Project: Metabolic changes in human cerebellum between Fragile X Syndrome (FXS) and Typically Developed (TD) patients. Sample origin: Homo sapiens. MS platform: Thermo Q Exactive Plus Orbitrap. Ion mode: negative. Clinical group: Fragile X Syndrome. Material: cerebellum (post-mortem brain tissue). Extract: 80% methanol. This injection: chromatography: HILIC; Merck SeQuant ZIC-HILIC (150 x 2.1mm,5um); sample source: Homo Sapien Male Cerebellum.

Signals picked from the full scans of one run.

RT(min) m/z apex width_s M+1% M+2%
1.09 191.093 4.2e4 6 - -
1.09 139.050 4.0e4 6 - -
1.09 214.072 4.0e4 7 - -
1.09 119.024 4.0e4 9 - -
1.09 188.093 3.9e4 6 - -
1.09 138.030 3.8e4 6 - -
1.09 164.082 3.7e4 6 - -
1.09 127.050 3.6e4 7 - -
1.09 239.105 3.5e4 4 - -
1.09 110.024 3.5e4 13 - -
1.09 113.034 3.5e4 6 - -
1.09 115.050 3.4e4 6 - -
1.09 237.090 3.3e4 9 - -
1.09 110.043 3.2e4 10 - -
1.09 204.088 3.1e4 6 - -
1.09 158.071 3.1e4 7 - -
1.09 94.029 2.9e4 22 - -
1.09 241.084 2.6e4 6 - -
1.09 229.084 2.6e4 6 - -
1.09 203.093 2.5e4 7 - -
1.09 142.040 2.5e4 6 - -
1.09 232.084 2.5e4 4 - -
1.09 173.117 2.5e4 54 - -
1.09 205.073 2.4e4 6 - -
1.09 255.100 2.3e4 9 - -
1.09 188.057 2.3e4 6 - -
1.09 223.074 2.3e4 4 - -
1.09 240.089 2.2e4 6 - -
1.09 251.105 2.1e4 4 - -
1.09 227.105 2.0e4 6 - -
1.09 226.073 2.0e4 6 - -
1.11 147.027 2.8e4 38 - -
1.11 250.037 1.9e4 14 - -
1.14 151.039 2.7e4 25 - -
1.14 172.141 2.4e4 15 - -
1.19 99.044 2.0e4 9 - -
1.21 91.021 1.7e5 9 - -
1.24 97.028 2.9e4 16 - -
1.24 107.049 2.4e4 26 - -
1.26 134.894 1.5e5 76 - -
